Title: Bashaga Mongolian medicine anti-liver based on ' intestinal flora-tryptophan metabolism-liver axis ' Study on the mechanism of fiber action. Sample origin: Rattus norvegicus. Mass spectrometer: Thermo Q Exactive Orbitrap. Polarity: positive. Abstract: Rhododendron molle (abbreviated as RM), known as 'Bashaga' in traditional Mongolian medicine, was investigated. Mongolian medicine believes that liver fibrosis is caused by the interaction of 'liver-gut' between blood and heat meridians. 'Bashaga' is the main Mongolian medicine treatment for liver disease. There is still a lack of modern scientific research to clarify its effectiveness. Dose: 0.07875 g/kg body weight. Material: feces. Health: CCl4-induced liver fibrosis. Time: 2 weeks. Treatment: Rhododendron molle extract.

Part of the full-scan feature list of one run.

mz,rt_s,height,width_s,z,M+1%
425.3048,643,5.1e5,11,-,-
280.2352,643,5.1e5,30,-,-
235.1328,643,4.4e5,92,-,-
640.5353,643,4.4e5,9,-,-
228.0075,643,4.0e5,54,-,-
310.3105,643,2.7e5,13,-,-
305.2474,645,2.1e6,11,-,-
405.3513,645,1.2e6,13,-,-
217.1952,645,9.1e5,13,-,-
391.3206,647,2.4e6,9,1,31
411.3258,647,1.5e6,9,-,-
400.3290,647,5.2e5,9,-,-
200.2527,647,3.3e5,54,-,-
547.8622,649,2.2e6,24,2,58
569.8753,649,2.0e6,17,2,58
110.5222,649,2.0e6,36,-,-
481.2926,649,1.6e6,9,-,-
437.2875,649,1.2e6,26,-,-
635.4845,649,9.1e5,26,1,45
647.4847,649,8.5e5,28,-,-
485.3243,649,7.1e5,17,-,-
548.5034,649,6.0e5,15,-,-
550.3405,649,5.9e5,24,-,-
827.5121,649,5.7e5,26,-,-
659.4488,649,5.5e5,73,-,-
910.6082,649,4.7e5,19,-,-
658.3994,649,4.4e5,68,-,-
689.4950,649,4.3e5,24,-,-
536.8716,649,3.5e5,9,-,-
413.2663,649,3.4e5,15,-,-
675.4789,649,3.0e5,30,-,-
326.3780,649,3.0e5,24,-,-
431.3252,652,1.5e6,26,-,-
381.2044,652,1.2e6,13,-,-
473.3625,652,8.9e5,11,-,-
866.5821,652,6.7e5,17,1,72
514.8581,652,6.4e5,30,2,66
598.5757,652,5.0e5,13,-,-
822.5567,654,1.4e6,19,1,45
482.3254,654,1.3e6,34,2,39
479.8475,654,1.2e6,26,-,-
407.2767,654,1.1e6,34,-,-
783.4860,654,9.1e5,24,-,-
513.3372,654,7.4e5,17,-,-
506.3140,654,6.1e5,26,-,-
145.9856,654,3.6e5,24,-,-
540.4468,654,2.9e5,24,-,-
382.2435,654,2.7e5,26,-,-
778.5301,656,1.8e6,21,1,52
409.2926,656,1.4e6,28,1,25
984.6821,656,1.4e6,21,1,60
439.3188,656,1.3e6,15,1,35
504.3068,656,1.3e6,21,2,70
399.3986,656,1.2e6,39,1,33
739.4591,656,1.2e6,21,1,41
631.4545,656,1.1e6,24,-,-
372.3193,656,1.0e6,139,-,-
455.3144,656,9.2e5,17,-,-
492.8451,656,8.2e5,13,2,90
661.4652,656,7.8e5,51,-,-
620.5581,656,7.1e5,19,-,-
484.3007,656,6.8e5,24,-,-
587.4263,656,6.7e5,15,-,-
989.6380,656,6.6e5,15,-,-
459.8096,656,6.4e5,37,2,67
368.3160,656,4.9e5,13,-,-
238.1801,656,4.7e5,60,-,-
641.4383,656,4.6e5,30,-,-
316.2846,656,4.2e5,13,-,-
467.2972,656,3.9e5,11,-,-
495.3270,656,3.8e5,19,-,-
333.2788,656,3.7e5,24,-,-
406.3295,656,3.5e5,24,-,-
543.3664,656,3.3e5,45,-,-
615.4593,658,2.4e6,19,-,-
695.4334,658,2.1e6,13,1,35
607.3813,658,2.0e6,17,1,36
463.3031,658,2.0e6,19,1,31
651.4071,658,1.9e6,15,1,33
263.2370,658,1.6e6,9,-,-
339.1630,658,1.5e6,11,-,-
945.6118,658,1.5e6,21,1,52
563.3556,658,1.2e6,17,-,-
558.4012,658,1.1e6,17,1,46
281.2475,658,1.1e6,9,-,-
451.3029,658,1.0e6,32,-,-
189.1639,658,9.1e5,11,-,-
629.4391,658,8.0e5,24,-,-
391.2830,658,7.9e5,34,-,-
570.5454,658,7.7e5,30,-,-
519.3294,658,6.9e5,30,-,-
475.3032,658,6.6e5,17,-,-
470.3469,658,5.7e5,11,-,-
665.4956,658,4.8e5,21,-,-
565.4098,658,4.8e5,11,-,-
644.4577,658,4.7e5,41,-,-
592.5270,658,4.5e5,13,-,-
315.2684,658,4.3e5,19,-,-
429.2613,658,4.3e5,64,-,-
573.4130,658,4.3e5,15,-,-
917.5591,658,4.1e5,21,-,-
473.3092,658,3.8e5,24,-,-
619.4552,658,3.2e5,15,-,-
535.3032,660,1.9e6,6,-,-
901.5847,660,1.8e6,21,1,49
110.5222,660,1.4e6,15,-,-
467.1798,660,1.1e6,11,-,-
475.3781,660,7.5e5,11,-,-
543.3979,660,7.0e5,9,-,-
527.3547,660,6.7e5,11,-,-
445.1979,660,6.6e5,11,-,-
481.3137,662,9.5e5,21,-,-
200.2245,662,6.4e5,24,-,-
683.4706,662,4.0e5,17,-,-
462.7892,662,3.2e5,13,-,-
291.2319,662,2.7e5,13,-,-
479.3470,665,2.4e6,26,1,19
857.5585,665,2.3e6,26,1,49
481.8232,665,2.2e6,32,-,-
521.3849,665,1.4e6,9,-,-
413.3414,665,1.3e6,11,-,-
414.3035,665,1.2e6,9,-,-
470.8321,665,6.3e5,26,-,-
873.5331,665,5.1e5,13,-,-
630.4414,665,3.5e5,13,-,-
118.0865,665,3.4e5,26,-,-
442.3008,665,2.9e5,17,-,-
407.3156,667,1.6e6,6,-,-
386.3628,667,1.0e6,15,-,-
383.3132,667,1.0e6,6,-,-
231.2108,667,9.2e5,15,-,-
427.2457,667,8.1e5,24,-,-
590.5982,667,5.9e5,24,-,-
829.5071,667,5.7e5,19,-,-
395.3673,667,4.7e5,32,-,-
111.0669,667,3.8e5,11,-,-
517.2956,667,3.8e5,69,-,-
394.3160,667,3.0e5,11,-,-
477.3585,669,2.5e6,9,2,52
462.2878,669,6.1e5,30,-,-
484.3522,671,1.8e6,9,-,-
461.3624,671,1.2e6,9,-,-
135.1169,671,1.1e6,11,-,-
149.1326,671,1.1e6,13,-,-
227.2003,671,9.6e5,9,-,-
469.3655,671,9.2e5,15,-,-
191.1794,671,8.6e5,15,-,-
121.1015,671,6.0e5,9,-,-
171.1380,671,4.8e5,9,-,-
133.5301,671,3.6e5,30,-,-
681.4538,673,1.8e6,21,-,-
200.2276,673,1.7e6,96,-,-
399.3256,673,1.4e6,15,1,29
483.3078,673,6.0e5,13,-,-
893.6589,673,4.1e5,9,-,-
848.6295,675,2.0e6,9,1,45
677.5027,675,1.9e6,24,-,-
637.4275,675,1.6e6,17,1,33
455.3472,675,1.5e6,13,2,32
725.4803,675,1.5e6,24,1,52
425.3778,675,1.5e6,11,-,-
593.4015,675,1.3e6,19,1,39
415.3572,675,1.1e6,9,-,-
435.8097,675,9.2e5,9,-,-
421.3093,675,7.0e5,15,-,-
251.0466,675,4.2e5,13,-,-
544.4207,677,2.1e6,11,1,34
382.3313,677,1.8e6,15,-,-
549.3761,677,1.4e6,19,1,36
326.3051,677,1.1e6,11,-,-
575.4669,677,1.1e6,62,-,-
443.3884,677,1.0e6,17,-,-
533.3270,677,7.6e5,13,2,47
483.3450,677,5.2e5,28,-,-
465.3704,677,4.9e5,13,-,-
367.3359,677,4.0e5,32,-,-
354.2998,677,3.7e5,17,-,-
475.7865,677,3.5e5,15,-,-
357.2783,677,3.1e5,15,-,-
456.3683,677,3.0e5,15,-,-
470.2754,677,2.8e5,17,-,-
404.3158,680,2.4e6,6,-,-
307.2630,680,8.2e5,11,-,-
505.3499,680,7.7e5,19,-,-
500.3944,680,6.9e5,19,1,34
461.3243,680,6.1e5,26,-,-
417.2975,680,4.8e5,22,-,-
466.3734,680,3.7e5,15,-,-
139.0503,680,3.0e5,56,-,-
498.2696,680,2.6e5,17,-,-
200.2190,680,2.1e5,11,-,-
703.4748,682,2.2e6,13,1,42
453.3341,682,2.1e6,15,1,41
401.3416,682,1.6e6,11,-,-
431.3521,682,1.3e6,17,1,32
682.4576,682,8.8e5,26,-,-
698.5198,682,7.0e5,9,-,-
296.2949,682,4.8e5,9,-,-
475.3402,682,4.4e5,19,-,-
574.5403,682,3.6e5,30,-,-
526.3947,682,3.0e5,49,-,-
145.9805,682,2.5e5,15,-,-
200.2557,682,2.1e5,21,-,-
186.2218,682,2.1e5,17,-,-
263.2369,684,1.9e6,11,-,-
200.2285,684,1.7e6,73,-,-
677.4785,684,1.4e6,9,1,33
330.3000,684,1.0e6,9,-,-
245.2260,684,9.0e5,9,-,-
385.3467,684,6.5e5,17,-,-
457.3670,684,5.8e5,9,-,-
116.1073,684,3.3e5,26,-,-
519.2954,684,3.3e5,26,-,-
302.1856,684,2.7e5,22,-,-
633.4532,686,1.9e6,9,-,-
427.3936,686,9.3e5,26,-,-
110.5222,686,8.7e5,17,-,-
409.3829,686,8.4e5,32,1,38
441.3727,688,1.9e6,19,1,24
423.3620,688,1.5e6,15,-,-
476.4098,688,6.5e5,15,-,-
468.3532,688,2.6e5,51,-,-
589.4280,690,1.3e6,11,1,44
488.3948,690,7.4e5,15,-,-
112.5201,690,6.9e5,32,-,-
327.2527,690,5.9e5,17,-,-
199.1806,690,3.3e5,92,-,-
285.2423,690,2.7e5,23,-,-
394.3158,690,2.1e5,32,-,-
430.3315,692,2.0e6,15,1,30
545.4024,692,1.8e6,9,1,40
483.3081,692,1.2e6,9,-,-
447.3460,692,1.1e6,11,-,-
429.3364,692,9.4e5,11,-,-
661.4063,692,6.7e5,13,-,-
485.3242,692,4.0e5,9,-,-
381.3516,692,3.8e5,9,-,-
484.2751,692,3.6e5,97,-,-
389.2484,692,3.4e5,47,-,-
494.3536,692,3.3e5,11,-,-
451.3183,692,2.0e5,11,-,-
645.4698,695,2.4e6,28,1,40
203.1796,695,2.1e6,9,-,-
347.3156,695,2.0e6,13,1,26
391.3418,695,2.0e6,13,1,24
193.1589,695,1.8e6,11,-,-
371.1013,695,1.7e6,9,-,-
284.2948,695,1.7e6,9,-,-
315.2684,695,1.5e6,11,-,-
175.1483,695,1.5e6,11,-,-
229.1950,695,1.5e6,11,-,-
554.1759,695,1.2e6,9,-,-
457.3296,695,1.2e6,11,-,-
191.1794,695,1.2e6,11,-,-
257.2264,695,1.1e6,9,-,-
231.2109,695,1.1e6,9,-,-
215.1794,695,1.0e6,6,-,-
133.1013,695,9.7e5,9,-,-
509.3450,695,9.1e5,15,-,-
205.1952,695,8.2e5,9,-,-
109.1016,695,7.9e5,11,-,-
163.1482,695,7.7e5,13,-,-
161.1326,695,6.5e5,9,-,-
435.3682,695,6.4e5,13,-,-
481.3135,695,6.1e5,11,-,-
147.1169,695,6.0e5,13,-,-
537.5352,695,5.0e5,39,-,-
497.3437,695,4.8e5,39,-,-
228.1960,695,4.6e5,21,-,-
571.3975,695,4.6e5,32,-,-
121.1015,695,4.5e5,9,-,-
477.3184,695,4.2e5,34,-,-
513.3555,695,3.8e5,56,-,-
437.2874,695,3.6e5,28,-,-
159.1170,695,3.5e5,21,-,-
173.1326,695,3.3e5,19,-,-
421.3312,697,2.1e6,6,-,-
491.3344,697,1.7e6,15,1,34
559.5173,697,1.4e6,17,1,40
364.3421,697,1.1e6,9,-,-
556.5300,697,1.1e6,17,1,48
400.3788,697,1.0e6,13,-,-
578.5114,697,7.3e5,15,1,39
451.3029,697,7.1e5,34,-,-
705.4541,697,6.5e5,9,-,-
395.3305,697,5.4e5,26,-,-
611.4277,697,5.3e5,26,-,-
549.3401,697,4.9e5,17,-,-
417.3361,697,4.3e5,88,-,-
325.2716,697,4.0e5,13,-,-
640.5136,697,3.6e5,15,-,-
226.1801,697,3.6e5,21,-,-
710.5922,697,3.4e5,39,-,-
554.4114,697,3.3e5,26,-,-
659.4489,697,3.0e5,24,-,-
287.2694,697,2.8e5,11,-,-
605.3143,697,2.8e5,30,-,-
618.5664,697,2.8e5,39,-,-
686.1810,697,2.7e5,13,-,-
165.0911,699,1.2e6,15,-,-
692.6543,699,3.0e5,21,-,-
491.3723,699,2.7e5,21,-,-
983.7150,701,1.3e6,26,1,73
362.3052,701,1.2e6,6,-,-
395.2205,701,5.7e5,15,-,-
576.4699,701,4.7e5,32,-,-
924.2686,701,3.7e5,34,1,91
443.3885,701,3.3e5,32,-,-
489.3554,701,2.5e5,13,-,-
647.4855,703,2.2e6,24,1,40
354.3365,703,1.3e6,6,-,-
978.7606,703,7.6e5,15,1,61
526.5195,703,4.1e5,11,-,-
291.2318,703,2.8e5,43,-,-
331.2477,703,2.5e5,26,-,-
295.2269,705,2.8e5,56,-,-
324.2016,705,1.8e5,11,-,-
661.4644,707,1.3e6,19,1,38
341.2854,707,5.3e5,26,-,-
593.3657,707,5.2e5,24,-,-
533.3822,707,2.8e5,17,-,-
455.2768,707,2.2e5,17,-,-
538.5191,707,2.1e5,21,-,-
371.2404,710,2.4e6,34,1,28
419.3517,710,2.0e6,9,-,-
523.3605,710,1.8e6,11,1,30
313.2525,710,1.8e6,6,-,-
453.3185,710,1.8e6,13,1,24
219.1743,710,1.7e6,11,-,-
701.5317,710,1.6e6,34,-,-
553.4081,710,1.1e6,11,-,-
384.3470,710,8.8e5,21,-,-
327.2681,710,8.3e5,9,-,-
452.3620,710,8.3e5,11,-,-
380.2092,710,7.6e5,17,-,-
422.3599,710,6.8e5,11,-,-
579.4957,710,5.6e5,34,-,-
560.5011,710,4.7e5,30,-,-
737.4437,710,4.6e5,17,-,-
575.3548,710,4.5e5,13,-,-
573.4128,710,4.5e5,49,-,-
675.4799,710,3.9e5,69,-,-
599.4116,710,3.8e5,17,-,-
663.4800,710,3.6e5,30,-,-
437.3028,710,3.4e5,19,-,-
547.3980,710,3.0e5,26,-,-
665.4952,710,2.9e5,13,-,-
606.4776,710,2.8e5,30,-,-
425.3265,710,2.4e5,11,-,-
147.0652,710,2.0e5,13,-,-
453.3340,712,2.2e6,15,-,-
479.3499,712,2.1e6,9,-,-
469.3291,712,1.9e6,9,-,-
591.4595,712,1.7e6,9,-,-
645.4120,712,1.5e6,15,1,58
554.3929,712,1.4e6,19,1,18
479.3342,712,1.2e6,19,1,30
643.4546,712,1.1e6,49,-,-
589.3131,712,1.1e6,9,-,-
480.3533,712,1.1e6,9,-,-
719.4707,712,9.2e5,9,-,-
691.5132,712,8.1e5,11,-,-
495.3287,712,6.5e5,11,-,-
689.4955,712,5.6e5,30,-,-
587.4092,712,5.4e5,13,1,45
455.3344,712,5.0e5,9,-,-
595.4341,712,4.4e5,26,-,-
690.5346,712,4.2e5,47,-,-
703.5106,712,3.6e5,24,-,-
427.2673,712,3.4e5,26,-,-
741.5634,712,3.4e5,21,-,-
187.1484,712,3.1e5,11,-,-
747.5734,712,2.8e5,15,-,-
607.3808,712,2.7e5,15,-,-
440.3234,712,2.5e5,19,-,-
397.3487,714,1.2e6,26,-,-
439.3572,714,8.7e5,13,-,-
521.4549,714,2.7e5,21,-,-
283.2633,714,2.6e5,15,-,-
433.3299,714,2.4e5,26,-,-
522.5974,716,6.3e5,17,1,32
484.3476,716,5.9e5,9,-,-
603.4605,716,3.9e5,51,-,-
705.4903,716,3.1e5,11,-,-
517.3503,716,3.0e5,28,-,-
216.2324,716,2.2e5,17,-,-
473.3617,716,1.7e5,19,-,-
636.4880,718,5.1e5,17,-,-
687.4808,718,3.9e5,34,-,-
557.4565,718,3.7e5,36,-,-
964.7809,718,3.6e5,66,1,89
660.4883,718,2.9e5,21,-,-
527.3714,718,2.8e5,17,-,-
382.2047,718,2.3e5,13,-,-
569.4560,718,2.2e5,13,-,-
593.5120,718,2.1e5,49,-,-
721.3239,718,2.1e5,21,-,-
355.2456,718,2.0e5,19,-,-
561.4857,718,2.0e5,21,-,-
293.2474,720,1.4e6,11,-,-
